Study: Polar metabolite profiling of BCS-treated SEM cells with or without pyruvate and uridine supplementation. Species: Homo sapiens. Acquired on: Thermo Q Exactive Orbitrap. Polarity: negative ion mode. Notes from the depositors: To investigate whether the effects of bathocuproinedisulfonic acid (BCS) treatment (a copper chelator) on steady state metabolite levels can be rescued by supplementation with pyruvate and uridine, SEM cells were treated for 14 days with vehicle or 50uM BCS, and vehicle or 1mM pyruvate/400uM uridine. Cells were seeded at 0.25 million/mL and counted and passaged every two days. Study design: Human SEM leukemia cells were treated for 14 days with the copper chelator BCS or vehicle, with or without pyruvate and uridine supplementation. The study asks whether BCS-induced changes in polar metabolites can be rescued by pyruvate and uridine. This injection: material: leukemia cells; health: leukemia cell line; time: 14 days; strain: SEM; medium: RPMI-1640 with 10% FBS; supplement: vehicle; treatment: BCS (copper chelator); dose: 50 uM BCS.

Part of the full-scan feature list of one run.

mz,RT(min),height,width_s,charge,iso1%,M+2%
547.953,2.31,9.8e4,4,-,-,-
250.054,2.31,5.6e4,6,-,-,-
503.981,2.31,1.3e6,4,1,19,7
236.002,2.31,1.2e6,6,1,12,5
276.011,2.31,5.6e5,4,2,32,-
279.992,2.31,4.4e5,4,1,13,-
178.984,2.31,3.6e5,9,-,-,-
561.970,2.31,3.4e5,7,1,25,-
220.018,2.31,2.9e5,6,-,-,-
207.012,2.31,2.9e5,7,-,-,-
163.077,2.31,2.4e5,9,-,-,-
318.985,2.31,2.4e5,7,-,-,-
277.010,2.31,2.2e5,4,2,20,-
127.076,2.31,1.6e5,27,-,-,-
241.085,2.31,1.6e5,4,-,-,-
270.044,2.31,1.4e5,6,-,-,-
112.986,2.31,1.3e5,33,-,-,-
320.089,2.31,1.2e5,4,-,-,-
547.077,2.31,1.2e5,8,1,32,-
480.975,2.31,1.2e5,3,-,-,-
147.056,2.31,1.1e5,23,-,-,-
423.965,2.31,1.1e5,4,1,40,48
173.082,2.31,1.1e5,69,-,-,-
381.092,2.31,1.1e5,4,-,-,-
154.087,2.31,1.0e5,24,-,-,-
425.082,2.31,1.0e5,3,-,-,-
176.035,2.31,9.9e4,6,-,-,-
355.224,2.31,9.4e4,6,-,-,-
285.126,2.31,8.3e4,4,-,-,-
350.046,2.31,7.7e4,4,-,-,-
123.009,2.31,7.6e4,13,-,-,-
274.000,2.31,7.5e4,6,-,-,-
238.128,2.31,7.0e4,9,-,-,-
227.093,2.31,6.5e4,4,-,-,-
245.039,2.31,6.5e4,4,-,-,-
277.029,2.33,4.7e5,4,1,13,-
560.993,2.33,1.3e5,5,-,-,-
545.973,2.33,1.2e5,4,-,-,-
302.990,2.33,1.1e5,5,-,-,-
529.997,2.33,1.0e5,5,-,-,-
553.030,2.33,7.6e4,5,-,-,-
527.033,2.33,5.6e4,4,-,-,-
461.041,2.34,1.1e6,4,1,19,-
214.145,2.34,1.1e6,4,-,-,-
192.012,2.34,9.7e5,6,-,-,-
126.996,2.34,7.5e5,6,-,-,-
143.980,2.34,6.0e5,7,-,-,-
183.103,2.34,5.8e5,6,-,-,-
197.012,2.34,5.5e5,6,-,-,-
151.051,2.34,4.5e5,7,-,-,-
173.118,2.34,4.5e5,12,-,-,-
443.038,2.34,4.4e5,3,1,17,11
518.051,2.34,4.0e5,3,-,-,-
256.155,2.34,3.4e5,3,1,27,-
398.230,2.34,3.2e5,3,1,21,-
206.004,2.34,3.1e5,6,-,-,-
107.061,2.34,2.9e5,6,-,-,-
385.035,2.34,2.8e5,6,1,16,-
143.071,2.34,2.6e5,87,-,-,-
168.012,2.34,2.4e5,69,-,-,-
258.171,2.34,2.3e5,4,-,-,-
254.698,2.34,2.3e5,3,3,40,-
136.054,2.34,2.2e5,6,-,-,-
185.082,2.34,2.1e5,53,-,-,-
421.017,2.34,2.0e5,4,-,-,-
241.145,2.34,2.0e5,4,-,-,-
515.981,2.34,2.0e5,4,-,-,-
306.985,2.34,1.9e5,8,-,-,-
312.996,2.34,1.7e5,12,-,-,-
122.025,2.34,1.6e5,38,-,-,-
526.165,2.34,1.5e5,4,1,27,-
232.024,2.34,1.5e5,4,-,-,-
497.092,2.34,1.4e5,3,1,43,-
142.986,2.34,1.4e5,6,-,-,-
199.098,2.34,1.4e5,37,-,-,-
399.048,2.34,1.3e5,4,-,-,-
179.055,2.34,1.2e5,12,-,-,-
334.051,2.34,1.1e5,4,-,-,-
464.302,2.34,1.0e5,3,-,-,-
315.181,2.34,9.3e4,4,-,-,-
112.040,2.34,9.0e4,6,-,-,-
109.041,2.34,8.0e4,18,-,-,-
339.157,2.34,7.9e4,3,-,-,-
215.092,2.34,7.6e4,10,-,-,-
229.023,2.34,7.4e4,6,-,-,-
336.996,2.34,7.0e4,6,-,-,-
357.167,2.34,6.7e4,3,-,-,-
244.155,2.34,6.7e4,4,-,-,-
341.099,2.34,6.0e4,3,-,-,-
346.981,2.34,6.0e4,6,-,-,-
253.046,2.34,5.7e4,3,-,-,-
490.881,2.36,3.3e5,6,1,17,30
475.111,2.36,2.5e5,3,1,19,-
549.950,2.36,1.4e5,6,1,25,-
646.988,2.36,1.3e5,6,-,-,-
435.033,2.36,1.1e5,6,1,18,-
243.160,2.36,9.2e4,6,-,-,-
514.672,2.36,8.3e4,6,2,49,-
623.097,2.36,7.1e4,3,-,-,-
609.027,2.36,5.9e4,10,1,29,-
466.987,2.36,5.7e4,9,-,-,-
519.069,2.36,7.1e5,6,1,31,10
260.029,2.36,6.7e5,5,2,27,-
169.087,2.36,1.9e5,65,-,-,-
536.095,2.36,1.7e5,6,1,21,8
131.071,2.36,1.6e5,44,-,-,-
429.022,2.36,1.2e5,5,1,13,-
577.123,2.36,1.2e5,6,1,40,-
155.071,2.36,1.1e5,28,-,-,-
213.077,2.36,8.5e4,9,-,-,-
522.237,2.36,7.4e4,5,2,71,-
348.978,2.36,6.7e4,6,-,-,-
347.018,2.36,6.4e4,4,-,-,-
411.038,2.36,6.2e4,21,-,-,-
419.003,2.36,6.0e4,12,-,-,-
93.034,2.39,2.8e5,54,-,-,-
148.988,2.41,1.8e5,23,-,-,-
146.025,2.41,1.1e5,15,-,-,-
125.061,2.41,8.4e4,68,-,-,-
778.581,2.41,7.3e4,6,-,-,-
213.964,2.41,7.1e4,12,-,-,-
394.965,2.43,4.8e5,3,1,17,-
199.007,2.44,1.6e5,18,-,-,-
100.986,2.44,8.4e4,48,-,-,-
241.119,2.44,6.5e4,8,-,-,-
117.019,2.46,3.2e5,18,-,-,-
789.552,2.46,6.1e4,15,-,-,-
122.033,2.46,5.9e4,11,-,-,-
75.009,2.49,1.2e6,37,-,-,-
172.991,2.49,1.7e5,12,-,-,-
483.023,2.49,1.4e5,21,-,-,-
201.077,2.49,6.2e4,23,-,-,-
178.978,2.51,8.1e4,11,-,-,-
114.020,2.51,7.9e4,30,-,-,-
137.024,2.54,1.5e5,23,-,-,-
149.044,2.54,8.2e4,9,-,-,-
394.965,2.56,3.0e5,5,-,-,-
257.981,2.56,8.3e4,5,-,-,-
124.994,2.56,2.0e5,11,-,-,-
151.001,2.56,1.1e5,15,-,-,-
187.061,2.56,1.0e5,26,-,-,-
178.984,2.59,4.9e5,15,-,-,-
381.981,2.59,3.1e5,15,1,20,10
148.988,2.59,2.5e5,12,-,-,-
178.928,2.59,1.6e5,20,-,-,-
222.973,2.59,1.1e5,14,-,-,-
148.945,2.59,1.1e5,20,-,-,-
136.017,2.59,7.9e4,14,-,-,-
165.997,2.61,2.1e5,70,-,-,-
93.001,2.61,1.1e5,53,-,-,-
182.988,2.61,1.1e5,29,-,-,-
137.940,2.61,8.5e4,14,-,-,-
450.969,2.61,6.5e4,42,-,-,-
394.965,2.63,3.6e5,3,-,-,-
257.981,2.63,8.9e4,3,-,-,-
249.022,2.64,1.0e5,9,-,-,-
398.970,2.64,7.8e4,15,-,-,-
605.971,2.64,6.1e4,12,-,-,-
149.000,2.66,3.8e5,63,-,-,-
74.991,2.66,2.5e5,49,-,-,-
179.055,2.66,2.5e5,18,-,-,-
148.989,2.66,2.5e5,6,-,-,-
121.983,2.66,1.6e5,63,-,-,-
210.023,2.66,1.1e5,17,-,-,-
92.025,2.66,8.8e4,21,-,-,-
151.998,2.66,7.5e4,14,-,-,-
225.149,2.66,6.9e4,6,-,-,-
139.994,2.66,6.7e4,14,-,-,-
396.947,2.66,6.2e4,19,-,-,-
223.070,2.66,5.9e4,9,-,-,-
163.062,2.69,1.5e5,66,-,-,-
149.041,2.69,1.3e5,15,-,-,-
96.977,2.69,1.0e5,18,-,-,-
123.008,2.69,9.9e4,8,-,-,-
139.007,2.69,7.6e4,6,-,-,-
213.150,2.69,7.3e4,12,-,-,-
221.946,2.69,5.7e4,6,-,-,-
81.046,2.71,1.3e5,18,-,-,-
93.019,2.71,1.2e5,42,-,-,-
135.971,2.71,1.0e5,54,-,-,-
138.986,2.71,9.4e4,21,-,-,-
219.969,2.71,9.0e4,30,-,-,-
123.045,2.71,7.3e4,23,-,-,-
394.965,2.73,3.0e5,3,1,18,-
257.981,2.73,7.5e4,3,-,-,-
178.984,2.74,4.7e5,23,-,-,-
135.002,2.74,1.6e5,65,-,-,-
204.051,2.74,8.6e4,8,-,-,-
163.985,2.74,8.6e4,41,-,-,-
199.134,2.74,7.3e4,33,-,-,-
173.045,2.74,6.8e4,26,-,-,-
126.905,2.74,6.6e4,11,-,-,-
194.987,2.74,5.8e4,6,-,-,-
126.012,2.76,9.6e5,15,1,8,34
178.999,2.76,4.3e5,51,-,-,-
148.999,2.76,3.2e5,54,-,-,-
133.994,2.76,3.1e5,73,-,-,-
178.930,2.76,2.1e5,23,-,-,-
83.014,2.76,2.0e5,14,-,-,-
223.980,2.76,1.5e5,50,-,-,-
